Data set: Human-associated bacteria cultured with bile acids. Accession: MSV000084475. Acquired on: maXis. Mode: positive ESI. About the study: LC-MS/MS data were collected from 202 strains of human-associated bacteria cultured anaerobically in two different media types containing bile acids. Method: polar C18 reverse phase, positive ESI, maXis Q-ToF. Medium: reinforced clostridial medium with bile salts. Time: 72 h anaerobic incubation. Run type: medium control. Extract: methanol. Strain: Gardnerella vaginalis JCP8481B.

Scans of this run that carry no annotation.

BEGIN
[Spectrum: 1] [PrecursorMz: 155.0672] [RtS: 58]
        mass  rel_int [%]
     82.0455           85
     83.0516            6
     84.0606            4
     85.0201           26
     97.0577            5
     98.0424           16
     99.0736           19
    110.0430            4
    127.0712           46
    128.0711            4
    136.0205            3
    137.0559            3
    138.0384            3
    155.0670          100
END

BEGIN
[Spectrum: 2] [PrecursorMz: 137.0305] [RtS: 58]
        mass  rel_int [%]
     82.0201           12
     91.0362           14
     92.0057           22
     94.0221           23
    110.0185           61
    118.0506            4
    119.0180           87
    120.0052            5
    120.0252            9
    137.0303          100
END

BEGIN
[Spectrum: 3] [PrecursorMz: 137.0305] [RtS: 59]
        mass  rel_int [%]
     82.0198           17
     91.0354           30
     92.0064            8
     94.0206           29
    107.0447            6
    110.0174           91
    110.0538            4
    111.0225            5
    118.0485            5
    119.0187          100
    120.0212           12
    130.0504            3
    137.0307           78
END

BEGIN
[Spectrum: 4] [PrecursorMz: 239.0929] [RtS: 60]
        mass  rel_int [%]
     84.0620           14
     84.9409           18
     91.0367           11
     95.0298            6
    110.0535           10
    119.0323           18
    123.0284           22
    129.0868            5
    136.0608          100
    137.0629           10
    147.0297            9
    165.0411           28
    182.0689            8
END

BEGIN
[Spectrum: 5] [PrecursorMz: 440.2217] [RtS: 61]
        mass  rel_int [%]
     86.0396            7
     86.0762            6
    110.0551           18
    112.0700            6
    113.0546            7
    115.0701            8
    127.0694            8
    129.0884            9
    140.0668           10
    145.0811            6
    152.0399            5
    155.0659           10
    158.0796            5
    169.0480            6
    175.1062           12
    212.1296           14
    221.1189            7
    255.1360           64
    256.1440            7
    312.1547            8
    380.1884            7
    440.2213          100
END

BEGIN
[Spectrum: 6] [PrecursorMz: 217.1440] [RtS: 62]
        mass  rel_int [%]
     82.0449           22
     84.0251           21
     84.0614          100
     86.0774           17
     91.0351           15
     93.0255            8
     95.0424           10
    100.0036           10
    103.0372           12
    110.0533           68
    116.0543           64
    117.0583           14
    120.0624           24
    127.0688           12
    127.9850            7
    129.0863           24
    141.0520           10
    141.0846           10
    151.0374           21
    152.0443           11
    153.0888           12
    169.0821            7
END

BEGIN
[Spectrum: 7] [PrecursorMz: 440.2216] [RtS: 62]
        mass  rel_int [%]
    110.0529            4
    112.0691           10
    113.0544            6
    115.0698            9
    120.0670            7
    127.0706            5
    129.0869            9
    140.0662           15
    155.0680            6
    158.0799           21
    175.1050            6
    212.1286           10
    237.1230            7
    238.1101            4
    255.1358           43
    256.1389            9
    266.1037            4
    283.1295            5
    294.1491            6
    312.1600            4
    398.2019            5
    440.2209          100
END

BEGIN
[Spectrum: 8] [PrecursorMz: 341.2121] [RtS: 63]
        mass  rel_int [%]
     84.0257           18
     84.0617           73
     86.0780           29
     98.0435           15
    102.0365           21
    110.0551           93
    111.0569           12
    112.0696           23
    120.0639           13
    126.0360           17
    129.0875           64
    130.0700           25
    136.0490           46
    147.0605           18
    147.0980           35
    166.0482           29
    171.0934           14
    226.1388           19
    227.1007           31
    244.1171           57
    244.1554          100
    341.2162           16
END

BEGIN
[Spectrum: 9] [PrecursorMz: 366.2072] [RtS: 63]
        mass  rel_int [%]
     84.0248            8
     84.0609           14
     86.0778           28
    110.0540          100
    152.0416           10
    156.0631           17
    164.0933           39
    166.0468           55
    178.1202           25
    194.1070           11
    196.1211           16
    212.1174           20
    223.1449           27
    230.1282           43
    234.1133           37
    235.1099           24
    251.1406           32
    253.1219            9
    281.1412           44
    282.1449           17
    311.1508           18
    329.1651           12
END

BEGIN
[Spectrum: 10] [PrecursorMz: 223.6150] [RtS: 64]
        mass  rel_int [%]
     84.0277            4
     84.0614           52
     86.0773            6
    101.0889            5
    104.0397            4
    110.0547           14
    112.0693            3
    115.0684            6
    116.0550            8
    120.0665            4
    127.0691            7
    128.0539            3
    129.0863          100
    130.0736            4
    130.0879            4
    131.0873            3
    147.0949            4
    175.0766            4
    206.0807            3
    209.1200            4
END

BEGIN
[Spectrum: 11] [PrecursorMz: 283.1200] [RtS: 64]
        mass  rel_int [%]
     84.0260           33
     84.0614           84
     84.9422           11
     86.0772           29
     91.0340           14
    110.0533           46
    119.0341           11
    120.0632           18
    123.0272           26
    125.0569           11
    127.0709           15
    129.0869           28
    130.0422           11
    136.0608          100
    147.0296           17
    152.0428           78
    155.0693           30
    165.0411           87
    174.0753           19
    182.0676           23
    258.1491           11
    268.1245           15
END

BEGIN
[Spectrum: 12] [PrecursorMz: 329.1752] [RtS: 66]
        mass  rel_int [%]
     84.0250            9
     84.0620           18
     86.0412            7
     86.0761           21
    102.0390            6
    110.0548           11
    112.0679            5
    113.0531            9
    127.0704          100
    128.0523            6
    129.0865           33
    136.0593           11
    155.0677           76
    156.0658            7
    157.0777            7
    169.1212           16
    171.0600            5
    214.1172            6
    244.1546            4
    272.1617            4
    299.1345            5
    329.1777            4
END

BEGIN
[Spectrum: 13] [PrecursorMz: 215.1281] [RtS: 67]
        mass  rel_int [%]
     83.0390            4
     84.0255            7
     84.0610            4
     84.9388            4
     86.0768           10
    110.0518            6
    111.0588            4
    116.0541          100
    125.0539           18
    129.0863            6
    136.9866            4
    150.0594            3
    156.0703            3
END

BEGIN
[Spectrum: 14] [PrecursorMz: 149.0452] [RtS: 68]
        mass  rel_int [%]
     77.0186           25
     79.0353           39
     91.0345            9
     93.0520           13
     95.0311           13
    102.0294            4
    103.0366          100
    104.0400            8
    105.0271           12
    107.0296            5
    108.0342            3
    131.0308            4
END

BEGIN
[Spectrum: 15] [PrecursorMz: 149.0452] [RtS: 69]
        mass  rel_int [%]
     77.0187           31
     79.0349           46
     80.0365            6
     84.0603            3
     91.0355           23
     92.0410            7
     94.0542            4
     95.0314            9
    102.0313            4
    103.0361          100
    104.0406            7
    105.0283           17
    107.0318           13
    120.0646            4
    121.0473            3
    131.0347            4
END

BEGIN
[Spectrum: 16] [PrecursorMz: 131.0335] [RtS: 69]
        mass  rel_int [%]
     77.0185           38
     78.0225            8
     81.0161            4
     95.0312            8
    102.0291            7
    103.0362          100
    104.0405           12
    105.0273           15
END

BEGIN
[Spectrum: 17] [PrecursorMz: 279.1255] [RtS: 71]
        mass  rel_int [%]
     84.0245           34
     84.0615          100
     86.0399           21
     86.0775           81
    109.0480           12
    110.0532           17
    120.0671           28
    128.0907           14
    129.0876           56
    130.0527           12
    131.9946           13
    136.0444           18
    138.1190           13
    139.0717           24
    143.0661           28
    147.0983           29
    150.0585           12
    158.0728           13
    169.0833           14
    172.0677           13
    175.1082           14
    218.1426           12
END

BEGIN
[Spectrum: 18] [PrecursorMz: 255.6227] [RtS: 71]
        mass  rel_int [%]
     84.0609            8
     86.0761           13
     98.0411           17
    110.0546           61
    116.0537           16
    125.0284            8
    125.0535            7
    127.0690           16
    136.0612            7
    143.0411            7
    155.0695           14
    156.0654            7
    157.0977            9
    166.0469           11
    169.1192            7
    178.0854           10
    179.0787            9
    181.0755            8
    195.1014          100
    196.1050           27
    197.1179           24
    239.1425           11
END

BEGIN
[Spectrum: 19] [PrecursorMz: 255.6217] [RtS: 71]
        mass  rel_int [%]
     83.0393           11
     84.0258            9
     84.0628           40
     85.0097            9
     86.0778            7
     96.0265           12
     98.0404            9
    110.0540           70
    116.0549           10
    120.0636           12
    127.0706           14
    129.0856           25
    156.0613           18
    166.0466           13
    167.1044           26
    195.1018          100
    196.1044           14
    197.1175           19
    206.0772            8
    221.0882            8
    235.1065           20
    251.1392            8
END

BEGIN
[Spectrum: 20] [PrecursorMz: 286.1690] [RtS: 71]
        mass  rel_int [%]
     84.0601           21
     86.0776           23
     99.0761            8
    102.0401           10
    110.0523           14
    116.0542          100
    120.0652           20
    136.0645           10
    138.1071            8
    140.0694            8
    143.1034           21
    152.0404            8
    153.0866            9
    155.0641            7
    163.0667            7
    170.1003            7
    175.1027           11
    181.0817            7
    187.0939           22
    201.0897           12
    215.1317            7
    229.0897           16
END

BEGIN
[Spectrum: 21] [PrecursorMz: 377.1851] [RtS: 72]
        mass  rel_int [%]
     84.0246            7
     84.0606            8
     86.0775           24
    116.0533           18
    120.0645           14
    129.0858            9
    150.0773           35
    154.0713            7
    166.0703           13
    180.0894           20
    195.0677            9
    198.1021           21
    199.1060           10
    213.0778            9
    216.1118          100
    217.1154           11
    231.0858            8
    242.0923            9
    293.1431           24
    295.1587           41
    341.1644           12
    359.1749            8
END

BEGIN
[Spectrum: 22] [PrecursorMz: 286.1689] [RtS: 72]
        mass  rel_int [%]
     84.0598           18
     86.0413            7
     86.0780           23
    110.0512           18
    112.0705            7
    113.0235            6
    116.0537          100
    120.0667            8
    129.0860            8
    143.1030           21
    152.0371            6
    153.0864            8
    156.0671           11
    169.0800            7
    171.0621           14
    171.1005            8
    175.1038            8
    181.0813            9
    183.1352           21
    187.0909           10
    215.1281           15
    229.0883           12
END

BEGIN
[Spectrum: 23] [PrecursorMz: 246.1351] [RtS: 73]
        mass  rel_int [%]
     84.0611           24
     85.0204           10
     85.0651            6
     86.0770           37
     87.0352           10
     98.0047           10
    110.0072           58
    110.0553            8
    112.0696            5
    113.0904           42
    124.0252            8
    129.0869            5
    138.0715            5
    141.0875          100
    142.0913            7
    155.1062            8
    159.0507            5
    166.0732           46
    169.0818            6
    187.0947            9
    200.1259            7
    212.0797            7
END

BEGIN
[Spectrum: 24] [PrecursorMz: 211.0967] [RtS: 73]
        mass  rel_int [%]
     82.0457           12
     84.0257            5
     84.0611           19
     84.9394           17
     86.0411           22
     93.0303            9
     98.0427           65
    109.0363            6
    110.0518           11
    112.0618            6
    114.0380           53
    120.0648           20
    125.0561            5
    129.0854           13
    138.1125           16
    152.1061            5
    164.0693            6
    167.1013            5
    169.0616            7
    174.0127            6
    180.0691            5
    211.0965          100
END

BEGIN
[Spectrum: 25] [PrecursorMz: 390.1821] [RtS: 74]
        mass  rel_int [%]
     84.0255           54
     84.0628           31
     86.0774          100
     87.0817           10
    102.0380           23
    110.0537           19
    120.0653           31
    127.0714           11
    129.0864           32
    130.0333           22
    145.0455           12
    148.0480           33
    169.1188            9
    171.0627            9
    195.0645           26
    197.1148           11
    209.0858           13
    215.1276           73
    223.0652           12
    241.0713           46
    243.1271           23
    259.0829           53
END

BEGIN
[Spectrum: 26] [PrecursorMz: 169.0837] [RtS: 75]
        mass  rel_int [%]
     77.0183            4
     79.0350            3
     80.0377            3
     84.9405           15
     91.0370            3
     92.0394            7
     93.0503            5
     94.0544           11
     98.0420            6
    103.0371           20
    104.0400           70
    105.0432            4
    120.0637           24
    121.0677          100
    122.0705            6
    169.0843            5
END

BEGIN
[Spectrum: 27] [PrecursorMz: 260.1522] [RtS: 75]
        mass  rel_int [%]
     75.0347            7
     84.0248           24
     84.0610           15
     86.0770          100
    110.0524            4
    120.0639            6
    129.0489            3
    129.0859            7
    132.0847            9
    139.0703            4
    143.1028           41
    144.1064           11
    147.0367            3
    147.1055            4
    148.0440            4
    185.0896            5
    197.1161           12
    243.1222            3
END

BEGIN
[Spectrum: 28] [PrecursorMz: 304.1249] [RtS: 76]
        mass  rel_int [%]
     84.0253           14
     84.0617           54
     86.0767          100
    101.0528           13
    110.0551           31
    112.0700           11
    127.0712           68
    129.0860           26
    136.0460           19
    141.0864           16
    142.1063           11
    152.0432           20
    155.1022           14
    157.0917           15
    173.0806           14
    183.1015           17
    187.1312           34
    201.1062           13
    215.0740           21
    227.1009           32
    244.1277           11
    247.1014           15
END

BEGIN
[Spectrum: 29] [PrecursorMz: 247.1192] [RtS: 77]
        mass  rel_int [%]
     84.0620           36
     85.0211           16
     86.0771           57
     87.0366           13
     88.0210           12
     96.0628            8
     98.0058           12
    110.0062           72
    110.0541           18
    113.0911           41
    124.0241           17
    125.0273            9
    129.0881            8
    132.0865           12
    138.0782            9
    141.0865          100
    156.0868           10
    166.0734           38
    169.0844            8
    181.0837           21
    201.1116            9
    212.0791            8
END

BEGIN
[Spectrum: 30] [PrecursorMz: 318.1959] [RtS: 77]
        mass  rel_int [%]
     84.0261            7
     84.0605           10
     86.0423            5
     86.0772          100
     87.0807            6
    102.0376            4
    110.0558            7
    116.0531            4
    120.0631            6
    124.0221            5
    128.0917           14
    129.0879           14
    130.0329            7
    130.0709            4
    136.0616            4
    143.1032           21
    173.1150           66
    183.1006            4
    185.1528           20
    201.1127            9
    219.1182            4
    240.1293            4
END

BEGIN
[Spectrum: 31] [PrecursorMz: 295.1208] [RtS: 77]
        mass  rel_int [%]
     84.0611           14
     84.9406           13
    103.0361            8
    104.0404            4
    110.0526           10
    112.0696            4
    120.0642          100
    121.0701            4
    129.0865            5
    130.0466            5
    131.0337            4
    156.0651            6
    166.0702            5
    169.0841            4
    175.1069            7
    198.0788            5
    216.0900            5
    230.1297            6
    234.1035           17
    243.0574            3
    261.0626            4
    262.0945            7
END

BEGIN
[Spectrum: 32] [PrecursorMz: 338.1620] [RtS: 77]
        mass  rel_int [%]
     84.0254          100
     84.0612           27
     86.0763           22
    102.0372           57
    110.0527           15
    112.0691           13
    129.0864           21
    130.0343           58
    136.0608           11
    148.0471           42
    157.0957           16
    169.0838           15
    181.0842           13
    197.1176           10
    227.0942           12
    241.0699           21
    241.1194           43
    258.1466           31
    269.1118           13
    285.1581           10
    286.1430           95
    287.1478           13
END

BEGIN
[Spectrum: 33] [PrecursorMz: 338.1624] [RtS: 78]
        mass  rel_int [%]
     84.0255           71
     86.0781           24
    102.0365           48
    110.0536           13
    112.0698           15
    129.0861           22
    130.0330           66
    148.0458           37
    157.0931           10
    168.0518            7
    169.0821            9
    199.0918            7
    227.0898           22
    241.0714           23
    241.1209           29
    242.1195            7
    258.1471           39
    259.0832            8
    285.1610           11
    286.1419          100
    287.1458            8
    312.1851            8
END

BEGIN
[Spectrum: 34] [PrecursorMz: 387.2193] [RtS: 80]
        mass  rel_int [%]
     84.0252           23
     84.0630           26
     86.0767           39
    101.0523           10
    102.0339            7
    110.0545           10
    114.0874            6
    115.0677            7
    128.0882            9
    129.0864           10
    130.0322           19
    170.1067            6
    173.1151           47
    174.1180            8
    175.0813            6
    187.0954          100
    188.0961           14
    197.1182           15
    201.1129            7
    215.1262           25
    216.1115            6
    258.1302            6
END

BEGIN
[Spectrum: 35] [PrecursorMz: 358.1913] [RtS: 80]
        mass  rel_int [%]
     83.0397           11
     84.0249           35
     84.0598           21
     86.0404           30
     86.0772          100
    110.0513           15
    112.0703           11
    129.0868           50
    130.0339           30
    130.0895           11
    132.0870           50
    141.0857           22
    143.1026           43
    147.0624           15
    148.0467           18
    167.0846           11
    169.0871           13
    181.0817           12
    183.1377           54
    189.0749           54
    189.1132           25
    261.1349           17
END

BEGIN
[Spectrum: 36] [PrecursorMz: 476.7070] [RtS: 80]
        mass  rel_int [%]
     84.0619           18
     86.0408           35
     86.0774          100
    129.0865           52
    143.1034           58
    152.0476           18
    157.1201           70
    177.0739           28
    185.1161           41
    196.0977           23
    208.0981           20
    214.1144           20
    216.1137           33
    228.1254           25
    244.0839           21
    299.1607           17
    390.1982           17
    396.2122           18
    398.1946           19
    459.2176           22
    460.2171           18
    474.2902           16
END

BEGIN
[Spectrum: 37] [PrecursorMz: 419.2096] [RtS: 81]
        mass  rel_int [%]
     82.0463           25
     86.0775           77
    102.0402           48
    111.0247           22
    112.0710           40
    113.0527           22
    118.0686           22
    129.0858           51
    130.0313           22
    130.0692           29
    132.0853           27
    143.1053           43
    173.0817           21
    176.0591           20
    183.0639           25
    187.0975          100
    197.0952           21
    207.0695           20
    215.0899           34
    225.0724           24
    241.0713           26
    243.1578           21
END

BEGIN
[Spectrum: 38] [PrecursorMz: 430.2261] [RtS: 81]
        mass  rel_int [%]
     84.0251           22
     84.0619           22
     86.0773           80
    102.0385           30
    127.0689           20
    129.0850           51
    130.0341           29
    143.1028           25
    147.0612           56
    152.0665           43
    155.0670           21
    171.0634          100
    187.0962           32
    189.0729           21
    197.1203           26
    199.0977           20
    201.1103           24
    230.1044           19
    240.1236           27
    243.1236           31
    284.1551           35
    430.2283           33
END

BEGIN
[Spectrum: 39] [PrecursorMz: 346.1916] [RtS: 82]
        mass  rel_int [%]
     84.0252           18
     84.0623            5
     86.0770           48
     87.0803            5
    102.0371           41
    116.0537           73
    117.0581            4
    129.0864           11
    130.0343            4
    143.1060            4
    155.0675            7
    156.0888            6
    181.0851           11
    185.1516           42
    186.1530            4
    187.0933            6
    201.1122          100
    202.1157           11
    209.0808            6
    227.0940           50
    229.1082           41
    233.1027            8
END

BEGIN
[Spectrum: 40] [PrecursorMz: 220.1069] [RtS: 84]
        mass  rel_int [%]
     83.0396            5
     84.0619           13
     86.0772           14
     95.0397            7
     98.0049            6
    103.0370           11
    107.0322            5
    110.0547           19
    112.0684            6
    117.0394            4
    120.0648          100
    124.0566            5
    130.0478            8
    135.9271            5
    136.0622            5
    139.9879            7
    156.0636           10
    158.0457           16
    173.1164            4
    175.1080            7
    192.0467            4
    193.1386            5
END

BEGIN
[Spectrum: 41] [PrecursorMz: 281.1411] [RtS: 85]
        mass  rel_int [%]
     84.0252            5
     85.0206            5
     86.0762            5
     91.0344           10
    100.0048            3
    105.0516            9
    107.0317            8
    110.0521            8
    119.0312           17
    120.0654            7
    123.0289            7
    129.0851            7
    136.0608          100
    137.0638            7
    165.0408           11
    166.0461            6
    173.1111            3
    182.0684           14
    195.1063            4
    215.1295            3
END

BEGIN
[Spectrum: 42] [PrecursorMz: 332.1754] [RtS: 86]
        mass  rel_int [%]
     84.0248           18
     84.0615           11
     86.0773          100
     87.0809            5
     90.0361           10
    102.0375            5
    110.0525            7
    122.0433           10
    129.0896           12
    130.0313            4
    155.0668           12
    156.0677            6
    157.0485            4
    178.9386            4
    183.1364            4
    201.0747           44
    202.0787            4
    215.1272           17
    216.1298            9
    219.0909            8
    231.1139            4
    243.1292            8
END

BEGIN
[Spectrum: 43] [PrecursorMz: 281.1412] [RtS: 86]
        mass  rel_int [%]
     84.0622            6
     91.0356           20
    105.0528            3
    107.0314            4
    110.0533            4
    119.0323           23
    122.0524            4
    129.0852            3
    136.0605          100
    137.0641            6
    147.0290            4
    165.0402            6
    182.0658            4
END

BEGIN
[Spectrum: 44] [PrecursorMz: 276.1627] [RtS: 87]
        mass  rel_int [%]
     84.0287           13
     84.0622           88
     86.0407           13
     86.0764           58
     91.0358           66
    103.0326           12
    107.0327           12
    110.0562           32
    112.0611           39
    113.0184           12
    120.0645           63
    129.0848           16
    132.0865           14
    136.0600           20
    147.0806           13
    175.0746          100
    176.0786           16
    181.0952           12
    186.1154           32
    231.1372           29
    259.1337           81
    260.1393           14
END

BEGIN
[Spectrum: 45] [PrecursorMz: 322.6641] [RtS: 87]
        mass  rel_int [%]
     84.0604           19
     86.0413           59
     86.0774          100
    110.0541           20
    129.0876           10
    136.0582           16
    143.0651           10
    143.1042           76
    154.0499            8
    158.0762            9
    171.0637           25
    173.1137           16
    175.1057           48
    191.0701           12
    206.0874            8
    269.1194           12
    281.0132           24
    287.1246            7
    300.0720            7
    301.1213            9
    304.1583            8
    317.1445           10
END

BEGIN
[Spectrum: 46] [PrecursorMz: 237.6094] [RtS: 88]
        mass  rel_int [%]
     84.0620           25
     84.9437            8
     86.0415            6
     88.0194            7
     96.0289            6
     98.0448            5
    120.0642          100
    121.0643            7
    121.9675            5
    128.0762            5
    129.0872           21
    130.0474            5
    141.0868            5
    147.1015            8
    157.0890            6
    161.9305            5
    165.0571            6
    175.1029            7
    179.0862            4
    180.1011            5
    184.0948            9
    224.1348            5
END

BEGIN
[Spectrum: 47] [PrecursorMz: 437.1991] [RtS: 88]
        mass  rel_int [%]
     86.0772            9
    110.0531           13
    129.0862           17
    136.0597           94
    139.0692            7
    175.1067            9
    196.0636            7
    203.0906          100
    204.0938           10
    207.1021           13
    210.1525            6
    227.0929           11
    229.1075            7
    230.0441            6
    247.1461            7
    253.0896            6
    274.1828           12
    280.1098            7
    354.1746            9
    384.6962            6
    400.2440            7
    400.6718            8
END

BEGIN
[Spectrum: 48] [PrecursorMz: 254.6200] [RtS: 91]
        mass  rel_int [%]
     83.0409           19
     84.0257           65
     84.0608           31
     86.0777           38
     96.0284           10
    110.0548          100
    111.0568            9
    112.0295            7
    114.0429            7
    120.0639           10
    122.0535            9
    139.0708           10
    143.1063            7
    169.0514            8
    173.0894            6
    185.0854            6
    195.0979           11
    209.0805            6
    210.1120           22
    223.1439            7
    225.1648            7
    227.1023           27
END

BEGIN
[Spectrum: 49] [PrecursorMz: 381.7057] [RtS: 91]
        mass  rel_int [%]
     84.0257           24
    101.0539           14
    110.0540           16
    120.0644           11
    129.0869           33
    136.0605          100
    147.0305           15
    156.0635           37
    173.0839           13
    173.1144           12
    194.0917           13
    195.0986           10
    215.1285           28
    221.1217           13
    239.1051           12
    239.1418           35
    240.1264           16
    264.1133           15
    297.1508           12
    341.1486           10
    343.2211           13
    380.1892           17
END

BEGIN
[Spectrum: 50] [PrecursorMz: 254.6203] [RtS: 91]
        mass  rel_int [%]
     84.0244           39
     84.0615           12
     86.0767           18
     91.0359            8
     93.0281           16
    110.0544          100
    113.0543            7
    115.0727            9
    120.0630            8
    129.0851           19
    141.0504           10
    143.1007            7
    147.0447            6
    166.0446            8
    166.0757            5
    194.0671            6
    195.1001            7
    209.0939           11
    210.1043           12
    227.1045           32
    245.1278            6
    251.1421           10
END

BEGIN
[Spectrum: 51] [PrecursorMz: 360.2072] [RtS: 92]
        mass  rel_int [%]
     84.0250           19
     84.0612           23
     86.0411           36
     86.0781          100
     87.0370           13
    110.0526           23
    116.0483           10
    129.0861           28
    130.0314           15
    148.0441           20
    153.0864            9
    157.0491            9
    185.0467           17
    185.1508           28
    189.0750           24
    200.0684            9
    201.1071            8
    207.1100           10
    228.1148            9
    245.1267           12
    255.1010            9
    358.1454            8
END

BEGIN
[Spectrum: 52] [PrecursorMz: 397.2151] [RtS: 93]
        mass  rel_int [%]
     87.0411           13
    102.0397           12
    110.0531          100
    112.0563           12
    120.0679           11
    129.0886           23
    132.0875           11
    141.0506           13
    143.1010           18
    149.0608           11
    155.0665           11
    169.1211           12
    184.0453           14
    209.0612           11
    209.1093           16
    212.1136           14
    219.0697           13
    227.1065           38
    247.1427           14
    290.1504           13
    295.1560           16
    311.1572           19
END

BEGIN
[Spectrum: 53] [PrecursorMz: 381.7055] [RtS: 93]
        mass  rel_int [%]
     84.0239           11
    102.0374            7
    110.0552           15
    116.0530            8
    119.0326           11
    129.0510           13
    129.0855           61
    136.0606          100
    139.0698            6
    143.0633           10
    147.0294           11
    156.0628           26
    171.0681           15
    181.0826            7
    215.1271           22
    239.1364           10
    240.1243           20
    241.1242            8
    242.1161            6
    258.0610            9
    275.0954            7
    298.1380            7
END

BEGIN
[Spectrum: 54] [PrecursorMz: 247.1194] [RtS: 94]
        mass  rel_int [%]
     84.0247           14
     84.0611           22
     86.0777          100
    100.0018            6
    107.0301           12
    110.0562           10
    111.0381            9
    113.0857           11
    116.0540           34
    129.0897           14
    132.0866           32
    133.0894           12
    142.0728           17
    143.1049           17
    155.1039           15
    156.1042            9
    159.0794            7
    175.1052            8
    187.0612            8
    189.1107           12
    200.1055            6
    201.1118           12
END

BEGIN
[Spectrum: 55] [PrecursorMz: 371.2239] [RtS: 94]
        mass  rel_int [%]
     84.0244           59
     84.0621          100
     86.0773           58
    110.0527           21
    127.0718           31
    129.0487           65
    129.0880           17
    130.0701           66
    136.0591           23
    140.0592           11
    147.0971           22
    155.0660           11
    197.1177           90
    198.1234           14
    203.0907           11
    209.0382           11
    215.1299           14
    260.1786           13
    272.1571           11
    318.0490           14
    322.1496           16
    371.2214           54
END

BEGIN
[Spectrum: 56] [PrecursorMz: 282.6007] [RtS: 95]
        mass  rel_int [%]
     84.0256           14
     84.0605           28
     86.0759           18
     91.0374           12
    105.0525           12
    110.0519           25
    116.0539           32
    119.0331           22
    120.0623           18
    124.0274            9
    129.0876           30
    130.0947           10
    136.0610          100
    137.0624           48
    140.0713           16
    156.0632           10
    175.1063           13
    215.0914           13
    240.9691            9
    257.1613           10
    261.1878           12
    266.1300           23
END

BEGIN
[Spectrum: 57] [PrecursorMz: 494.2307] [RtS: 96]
        mass  rel_int [%]
    115.0695           18
    129.0870           18
    136.0592           55
    141.0894           19
    143.0670           18
    153.0537           17
    173.1148           18
    194.1059           32
    204.0551           17
    207.0947           23
    212.0836           17
    219.1041           20
    221.1144           23
    230.1292          100
    239.1316           17
    260.1161           55
    293.1455           38
    323.1519           27
    379.0314           20
    409.2016           23
    410.1936           26
    411.1912           18
END

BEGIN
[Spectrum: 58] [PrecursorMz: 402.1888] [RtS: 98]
        mass  rel_int [%]
     84.0607          100
     86.0785           23
    102.0353           24
    129.0873           53
    148.0473           62
    155.0732           28
    157.0813           22
    167.0670           23
    169.1183           33
    173.0798           68
    183.1360           25
    187.0944           37
    195.1407           37
    197.1115           38
    215.1253           39
    225.1508           22
    235.0823           52
    269.1458           25
    304.1534           21
    355.1585           27
    356.1451           24
    373.1645           58
END

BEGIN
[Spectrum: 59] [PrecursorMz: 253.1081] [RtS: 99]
        mass  rel_int [%]
     83.0404            8
     84.0272           14
     84.0619           13
     93.0261            6
    101.0908            4
    103.0358           14
    107.0307            6
    110.0539           59
    120.0640          100
    121.0631            6
    129.0858            9
    138.0488            8
    141.0497            9
    143.1033            6
    149.0433            6
    166.0467            7
    166.0717           21
    167.0684            4
    171.0990            5
    177.0137            5
    207.1004            6
    234.1186            6
END

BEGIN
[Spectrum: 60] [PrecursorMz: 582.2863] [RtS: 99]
        mass  rel_int [%]
     86.0716            8
    126.0794            9
    141.0866           10
    143.0636           14
    155.0679           15
    187.0974           39
    211.0963           11
    244.1219           21
    249.1349           10
    268.1199           22
    311.1094            7
    313.1356           15
    321.3406            8
    339.1610           13
    357.1730           22
    404.0648            8
    438.2869            8
    440.5170           10
    454.2279          100
    455.2306           24
    579.6841            7
    582.2812           15
END

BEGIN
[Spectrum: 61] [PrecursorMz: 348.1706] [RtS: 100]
        mass  rel_int [%]
     84.0248           15
     84.0602           18
     86.0412           12
     86.0775           44
     87.0796           10
    110.0545          100
    111.0563           12
    112.0686           11
    129.0847           26
    130.0336           18
    147.0632           17
    147.0967            9
    170.0483           10
    185.1497           10
    189.0734           13
    227.0945           11
    244.1156           29
    252.1033           22
    282.1527           10
    291.1125           22
    300.1146           10
    321.1230           11
END

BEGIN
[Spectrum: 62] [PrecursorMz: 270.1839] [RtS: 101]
        mass  rel_int [%]
     84.0614           33
     91.0363            8
     95.0438           12
     98.0424           20
     98.9564           12
    110.0542           23
    112.0717           19
    116.0540           14
    120.0645           22
    124.0595           10
    136.0500            9
    137.0490            9
    138.1112           14
    166.1085           19
    183.1366           38
    187.0586            8
    211.1330          100
    212.1345           18
    213.0726           10
    239.1037            9
    251.1068           10
    270.1833           28
END

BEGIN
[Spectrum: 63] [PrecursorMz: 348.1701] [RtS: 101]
        mass  rel_int [%]
     84.0244           43
     86.0773          100
     97.0084           20
    110.0540           95
    113.0527           23
    129.0859           44
    130.0345           33
    136.0610           48
    138.0516           27
    147.0603           56
    187.1321           21
    201.1096           22
    224.1010           23
    227.0902           31
    235.0721           31
    244.1210           27
    252.1009           60
    286.0849           24
    291.1135           24
    303.1162           27
    321.1282           26
    339.1308           68
END
